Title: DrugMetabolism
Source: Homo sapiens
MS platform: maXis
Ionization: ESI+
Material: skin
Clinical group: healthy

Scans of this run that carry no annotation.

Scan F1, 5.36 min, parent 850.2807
big peaks, over 50%: [133.0820	177.1095	89.0547	221.1373]
mid-size peaks, 10 to 50%: [848.7806	243.1504	265.1650	166.0863	188.1017	146.0919	168.1044	124.0774	117.0878	210.1150	87.0426	199.1234	212.1332	309.1896	232.1277	175.0956	833.4805	161.1113]

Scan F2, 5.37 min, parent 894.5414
big peaks, over 50%: [894.5438]
mid-size peaks, 10 to 50%: [133.0815	89.0545	177.1103]
small peaks, up to 10%: [188.1017	850.5175	124.0786	892.8000	276.1551	850.2643	851.0159	850.7606	850.0134	892.7591	380.2767	861.2759	117.0850	232.1234	210.1153	465.2702	199.1243	883.5232]

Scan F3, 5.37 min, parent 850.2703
big peaks, over 50%: [850.2643]
mid-size peaks, 10 to 50%: [177.1097]
small peaks, up to 10%: [133.0833	89.0550	265.1671	232.1295	221.1373	243.1492	166.0879	188.1025	199.1250	847.7816	848.0348	117.0887	847.5486	144.0743	212.1326	848.2922	190.1192	309.1847	146.0904	276.1561]

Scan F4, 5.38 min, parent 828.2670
big peaks, over 50%: [133.0838	826.7616	177.1116	89.0549]
mid-size peaks, 10 to 50%: [87.0400	221.1353	124.0774	232.1306	188.1012	265.1613	825.7673	131.0682	166.0907	144.0741	210.1150	254.1401	824.5828	199.1248	146.0908	309.1957	826.0175	80.0498]

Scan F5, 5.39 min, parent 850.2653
big peaks, over 50%: [850.2664]
mid-size peaks, 10 to 50%: [133.0828]
small peaks, up to 10%: [806.2469	806.4861	166.0859	828.7481	89.0549	806.7344	177.1084	817.2463	188.1002	817.4999	817.7542	210.1144	805.9915	837.2328	847.5480	199.1247	846.4846	833.5172	807.2368	834.0096]

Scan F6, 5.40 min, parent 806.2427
big peaks, over 50%: [806.2399]
mid-size peaks, 10 to 50%: [133.0822]
small peaks, up to 10%: [177.1089	89.0546	190.1176	124.0780	188.1019	117.0868	199.1236	221.1372	166.0898	804.0021	210.1131	232.1275	168.1057	804.5092	265.1685	87.0395	175.0944	243.1526	341.3408	380.2854]

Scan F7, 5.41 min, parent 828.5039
big peaks, over 50%: [828.5045]
mid-size peaks, 10 to 50%: [826.7623]
small peaks, up to 10%: [177.1102	133.0827	89.0551	825.5846	784.4843	232.1283	795.2373	279.8216	824.5721	784.2192	826.5785	825.5212	795.7376	341.3482	783.9680	276.1529	221.1348	826.5065	817.2430	806.2360]

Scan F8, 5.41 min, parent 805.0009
big peaks, over 50%: [133.0830	89.0551	177.1094	804.9980]
mid-size peaks, 10 to 50%: [166.0883	188.1013	155.0962	773.7218	792.9668	199.1244	232.1255	243.1506	784.4742	210.1161	235.7923	146.0897	380.2808	117.0901	144.0740	221.1194	124.0754	800.7165]

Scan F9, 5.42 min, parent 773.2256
big peaks, over 50%: [773.2199]
mid-size peaks, 10 to 50%: [133.0831]
small peaks, up to 10%: [89.0549	177.1117	221.1369	188.1009	232.1301	144.0738	265.1669	771.4814	254.1431	770.9887	166.0885	298.1641	276.1555	168.1033	131.0679	146.0932	364.2505	102.0628	210.1142	178.1130]

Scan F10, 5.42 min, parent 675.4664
big peaks, over 50%: [675.4644]
mid-size peaks, 10 to 50%: [672.9359	672.4305	673.4392	673.4808	365.1346	337.1035]
small peaks, up to 10%: [89.0554	177.1110	235.7950	254.1388	133.0833	673.8505	190.1164	166.0894	673.8964	631.8610	665.2414	231.1370	596.9136	671.6753	97.0589]

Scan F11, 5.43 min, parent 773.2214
big peaks, over 50%: [773.2214]
small peaks, up to 10%: [133.0826	762.2112	177.1096	89.0536	166.0888	771.4928	221.1381	232.1334	761.9568	117.0858	144.0750	178.1165	385.3660	762.7153	188.1048	767.7159	767.9777	762.4641	771.5582	210.1168	358.2726]

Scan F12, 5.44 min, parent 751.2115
big peaks, over 50%: [751.2083]
small peaks, up to 10%: [133.0831	177.1087	89.0556	254.1421	166.0873	210.1151	221.1343	188.1015	124.0776	740.2062	749.5272	117.0864	358.2769	744.2380	746.2128	232.1267	749.4930	155.0945	314.2410	85.0982	190.1221]
